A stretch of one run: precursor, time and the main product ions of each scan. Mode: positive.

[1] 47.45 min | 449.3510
85.1174 38
99.1304 23
100.1386 15
141.1290 94
142.1746 74
149.0941 6
289.2829 43
290.1849 100
291.1462 94
307.1921 8
308.2418 20
309.2435 32
391.3849 15
431.4597 55

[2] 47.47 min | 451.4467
95.1113 5
109.0974 11
111.1121 7
123.0817 14
137.1259 8
140.1507 7
151.1308 18
165.1320 9
193.2409 14
207.2311 5
415.4577 18
433.4449 100
434.4734 5
451.4486 21

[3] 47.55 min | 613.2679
239.1902 33
339.9906 18
594.6465 7
596.1165 100

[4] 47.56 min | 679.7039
140.1430 3
184.0727 50
185.0762 9
186.0770 2
340.3557 100
423.3197 7

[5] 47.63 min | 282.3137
97.0900 3
137.1820 6
149.1134 3
163.1881 6
165.1931 3
177.0537 3
206.0331 3
207.2490 8
208.1765 6
222.2688 3
226.2809 5
247.2635 54
265.2616 100
265.9733 4

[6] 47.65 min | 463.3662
85.0880 17
99.0524 17
141.0082 34
142.1281 26
155.0606 19
290.1481 23
291.1675 28
304.2021 17
305.1586 28
309.2346 21
323.1906 17
351.2380 26
445.4106 100
446.3227 18

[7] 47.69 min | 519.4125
109.0885 3
123.1330 3
137.0832 3
151.1373 8
191.1357 2
193.2388 4
379.4287 3
395.4383 3
407.3304 4
459.5266 4
463.2593 34
483.5820 6
501.5208 100
502.5541 5

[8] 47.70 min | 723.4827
121.1021 4
124.9997 5
146.9813 29
184.0728 75
185.0760 15
186.0777 7
228.8172 4
309.2801 8
310.2811 4
339.2089 4
340.3209 5
500.4844 7
540.4723 100
664.4572 8

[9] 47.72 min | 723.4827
184.1209 5
309.3243 3
362.2484 11
363.2161 7
364.2396 3
538.4843 4
540.5986 5
663.6146 5
664.4971 100
665.5574 6
678.6071 3
688.5401 2
705.5633 13
706.6352 11

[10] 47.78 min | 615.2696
125.1322 4
239.2977 25
240.2959 3
340.1388 6
341.0532 3
342.0706 16
503.5420 8
559.0225 4
569.5847 3
596.8387 10
597.7087 56
598.3248 100
603.9916 3
607.1489 15

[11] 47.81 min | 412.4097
109.1093 3
123.1053 10
146.0712 10
167.1067 13
301.2101 5
342.3253 5
352.4174 4
356.4116 5
359.3603 13
376.7206 10
377.3985 91
393.7088 7
394.4348 100
395.3908 65

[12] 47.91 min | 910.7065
95.0850 3
133.0849 9
184.0725 8
227.1987 7
255.2311 22
265.0073 4
283.0177 100
283.2621 33
284.0213 17
311.2927 26
341.3059 3
628.5357 10
650.5148 10
854.1153 2

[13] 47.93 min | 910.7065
255.1935 13
283.0837 58
284.0916 7
311.2727 14
312.2195 5
628.5012 9
629.5675 9
649.5381 22
650.5371 100
651.5909 64
880.5073 17
892.7643 7
893.6713 13
902.0742 6

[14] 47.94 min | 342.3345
282.3143 100

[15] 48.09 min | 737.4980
155.0094 3
184.0725 23
185.0763 3
199.1684 7
200.1721 3
227.1996 100
228.2029 45
255.2308 95
256.2343 52
283.2619 6
284.2660 3
309.2783 3

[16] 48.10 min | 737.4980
184.0279 7
199.2187 4
227.1639 90
228.1698 24
255.2169 100
256.2332 31
283.3083 7
475.3431 4
552.5928 11
596.6780 6
661.3678 4
679.5250 3
719.6599 10
720.6491 5

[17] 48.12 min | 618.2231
177.2273 6
503.5220 7
520.7241 7
555.3161 6
559.6711 11
560.5002 8
561.5999 6
562.4621 11
573.5415 9
581.5193 9
589.5873 8
599.5419 83
600.5831 100
601.5823 16

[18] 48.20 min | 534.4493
227.2408 12
309.3429 5
423.2662 6
447.4005 5
474.4700 6
476.5224 8
478.2500 10
479.2761 58
498.5409 9
499.3783 6
502.6523 7
516.4879 100
517.4995 45
526.1226 13

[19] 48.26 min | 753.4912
146.9811 84
184.0726 100
185.0759 8
227.1996 11
231.7620 5
301.1151 6
309.2780 10
451.0758 5
547.4714 13
548.4736 28
569.4517 38
570.4551 74
693.4394 16
694.4462 40

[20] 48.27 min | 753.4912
184.1635 4
379.2831 6
392.3085 5
569.4880 7
570.4709 16
612.6375 7
677.5693 5
680.6299 5
693.4932 44
694.5428 100
695.4969 9
706.5543 7
735.5195 18
736.4681 14

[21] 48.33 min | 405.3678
293.2294 100
294.2143 10
387.3378 15

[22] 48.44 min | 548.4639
225.1734 11
227.2702 10
300.3741 14
377.3103 10
405.4019 4
415.3392 5
457.5479 13
492.4494 7
493.3210 46
502.6682 4
507.4704 5
512.6829 18
530.5363 100
531.4559 45

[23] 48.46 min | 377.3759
95.0849 10
97.0643 6
97.1005 11
109.1006 16
111.1162 10
121.1006 9
123.1164 20
125.0956 9
137.1321 9
149.1319 10
167.1425 16
191.1788 12
359.3665 9
377.3789 100

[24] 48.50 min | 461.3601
83.0931 8
85.1040 43
99.1173 49
113.1144 9
141.0818 82
148.9872 6
155.0982 67
167.1441 2
289.1454 100
303.1261 87
307.1955 33
321.1951 25
443.5343 6

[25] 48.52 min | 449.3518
85.0699 33
86.0853 14
99.0784 20
141.1164 82
142.1375 65
143.1098 14
148.9918 12
289.1729 34
290.1808 84
291.1339 97
308.1824 18
309.1884 32
391.4388 20
431.3923 100

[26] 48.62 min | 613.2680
239.2493 38
339.9909 18
594.1203 4
595.5276 20
596.2870 100

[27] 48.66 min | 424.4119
270.3089 6
298.3345 4
324.3383 3
349.3620 3
365.4015 24
366.4462 12
368.3959 15
369.2302 23
379.3760 12
380.4395 3
382.4435 5
396.4151 16
406.4260 100
407.4128 57

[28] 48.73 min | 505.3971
195.1651 4
235.2304 3
315.3439 4
361.3871 5
375.3571 3
445.3216 9
447.4878 10
448.3827 9
449.2737 28
469.5061 6
470.2252 4
487.4733 100
488.4580 10
497.0122 10

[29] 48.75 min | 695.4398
184.0726 29
185.0763 11
186.0768 8
221.1527 13
363.1702 22
419.2328 16
471.1904 14
527.2532 42
535.2949 9
583.3159 94
591.3576 14
639.3779 100
647.4197 12
695.4401 30

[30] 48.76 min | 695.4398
419.1874 3
475.3095 5
565.3878 2
583.3596 11
621.4184 5
639.4005 100
647.4659 65
677.5255 6

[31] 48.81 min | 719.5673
184.0551 100
185.0419 2
227.1761 3
660.5538 17
661.6298 4
701.6147 20

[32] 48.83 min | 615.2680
239.2353 26
340.1049 3
341.0834 6
342.0722 13
595.8732 3
597.5991 33
598.2706 100

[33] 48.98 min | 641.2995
267.2849 15
339.9603 3
355.3125 4
529.4617 6
539.5176 3
557.5785 3
583.4506 4
585.4501 100
596.5342 6
605.5222 5
609.3836 3
622.8683 8
623.5802 45
624.3356 18

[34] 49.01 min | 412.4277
167.1837 4
301.1595 6
338.3786 8
342.3690 10
351.3638 4
352.4152 8
356.4323 4
366.4514 3
377.3942 20
380.3020 3
382.4623 3
384.4407 3
394.4014 100
395.3391 32

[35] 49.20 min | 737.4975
184.1385 11
281.2356 9
311.3169 18
482.4509 17
483.3856 15
551.6369 11
552.5764 100
596.5367 24
661.4893 42
678.4744 30
679.5474 16
691.6650 8
719.6663 16
720.5871 11

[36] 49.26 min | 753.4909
109.1007 3
146.9811 33
184.0726 100
185.0759 7
269.2479 3
309.2794 3
311.3644 2
402.1417 2
547.4692 6
548.4718 11
569.4520 12
570.4551 20
656.1966 2
694.4443 4

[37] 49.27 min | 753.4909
183.9859 17
364.2267 4
379.3864 7
392.2920 3
569.5549 9
570.5482 15
612.6193 7
693.4507 53
694.4886 100
695.5976 6
706.5827 5
734.6873 3
735.5766 11
736.4824 9

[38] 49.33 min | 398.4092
108.0966 2
118.0865 2
220.1898 2
296.3290 3
298.3073 3
300.3230 4
326.3786 5
338.3752 7
342.3349 3
352.3912 3
354.3723 10
368.3876 15
370.4031 100
380.3872 58

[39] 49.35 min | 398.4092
131.0819 4
199.1136 6
298.2778 6
299.1326 29
327.2263 4
338.3686 8
352.3756 5
354.4042 9
356.3153 5
368.4542 20
370.4263 80
371.4106 9
380.3678 100
381.4434 32

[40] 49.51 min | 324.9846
125.1084 5
135.0999 6
137.0517 6
247.1041 6
265.3328 8
267.3257 37
269.0984 10
279.3206 18
280.1920 33
283.1715 7
289.2671 16
293.3135 5
306.2631 23
307.3126 100

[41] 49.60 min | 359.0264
110.9286 46
123.0199 42
123.1166 56
135.1163 67
145.9403 45
149.1314 60
161.1857 41
191.1800 82
250.1116 43
251.0438 65
265.0237 89
284.8562 47
303.1124 100
355.2129 45

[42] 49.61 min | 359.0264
149.0961 21
191.1947 41
219.2233 13
233.2882 16
251.2129 21
261.1039 15
267.0394 21
271.2235 24
285.2888 13
299.1846 27
302.3505 14
303.2242 99
341.3204 100
342.2941 14

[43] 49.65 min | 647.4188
423.2274 3
479.2730 15
480.3313 3
535.3267 25
536.4700 4
591.4454 100
629.6030 6

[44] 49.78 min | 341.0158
324.9850 11
326.9636 1
341.0162 100

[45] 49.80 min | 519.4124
151.1991 4
355.3552 4
377.4591 4
393.4295 4
432.2711 4
459.4054 4
461.5220 5
463.3302 15
475.4396 4
483.5308 10
485.4769 4
487.4470 4
501.5032 100
502.5639 6

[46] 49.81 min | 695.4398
419.1701 3
475.2566 4
565.2677 2
583.2947 14
621.3715 3
639.3636 100
640.0209 3
647.4059 43
661.4377 2
677.4174 4

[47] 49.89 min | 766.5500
184.1405 12
364.2237 4
375.3003 18
392.2445 9
403.1873 13
581.6466 13
625.5385 78
647.4421 9
679.4983 100
707.5613 8
708.7617 4
720.5967 6
748.6409 40
749.5346 50

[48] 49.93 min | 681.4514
568.3870 5
569.3685 10
607.4572 7
608.5398 2
609.4562 8
624.5038 21
625.4572 93
663.4927 100
664.1657 4

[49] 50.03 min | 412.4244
300.3103 26
301.2253 10
310.7219 2
351.4117 4
356.3841 5
367.3286 3
370.3365 6
377.3721 3
380.3592 2
384.2699 6
394.4070 100
395.3376 13

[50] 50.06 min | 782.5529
184.0565 100
185.0389 19
186.0360 6
462.4258 3
641.6139 7
647.5336 4
695.4620 10
723.6998 2
747.6703 2
764.6619 7
765.6326 3

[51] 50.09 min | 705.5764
184.0526 100
185.0449 28
186.0518 10
686.7914 5
687.6625 13

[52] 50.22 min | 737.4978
178.2051 6
180.8445 6
184.0726 100
185.0754 13
188.1965 6
201.7952 6
224.2856 6
429.1775 6
512.5094 5
552.5058 9
605.3734 15
608.6345 8
661.4348 19
724.2205 6

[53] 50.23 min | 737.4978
184.0321 25
483.3872 6
551.6597 11
552.5467 75
596.5603 9
639.6371 8
661.5623 7
678.6077 25
679.5034 100
691.5833 6
701.6161 7
718.9999 7
719.7438 27
720.5378 13

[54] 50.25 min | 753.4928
95.0849 4
124.9993 6
146.9812 15
184.0725 100
185.0762 9
284.8620 2
293.1034 3
305.7950 2
376.8145 3
535.2961 3
570.4438 3
648.4237 5
649.4258 35
656.1957 3

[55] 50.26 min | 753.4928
184.0792 35
379.4195 8
570.4973 10
612.6086 8
649.5969 17
680.4580 12
693.6123 18
694.5341 69
697.6208 7
705.5155 7
706.9202 19
707.5354 100
735.6746 21
736.6006 18

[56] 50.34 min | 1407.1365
685.5997 3
703.6187 100
704.5950 60
717.6058 4
718.6442 3
886.7156 70
887.6943 47

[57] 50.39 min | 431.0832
201.1046 4
202.1472 4
341.0080 16
342.0863 19
343.0292 100
360.1690 3
361.0373 11
413.3846 4

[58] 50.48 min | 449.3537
85.1013 7
141.1400 20
142.1398 15
143.1481 3
289.1935 9
290.1550 19
291.1588 25
308.2404 7
309.2448 10
391.3471 9
413.4434 9
431.4140 49
432.1878 7
433.0792 100

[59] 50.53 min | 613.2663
165.1172 4
239.2015 17
295.1993 7
339.9481 5
368.4229 14
442.4292 6
452.5417 11
453.5316 7
482.4405 14
483.3653 9
557.3633 8
594.6011 100
595.5706 76
596.2498 55

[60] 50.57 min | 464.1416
113.8787 9
127.0717 14
147.0652 15
149.0450 27
151.0411 10
158.9344 8
169.8003 7
239.1967 22
332.1848 8
341.0162 17
342.0161 11
343.0134 100
351.3209 66
361.0242 57

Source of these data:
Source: Homo sapiens
Acquired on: LTQ Orbitrap Velos
Method: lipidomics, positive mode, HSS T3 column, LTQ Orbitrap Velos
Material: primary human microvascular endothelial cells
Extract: MPLEx chloroform phase (lipids)
Time: 36 h
Treatment: icMERS-CoV infection
Data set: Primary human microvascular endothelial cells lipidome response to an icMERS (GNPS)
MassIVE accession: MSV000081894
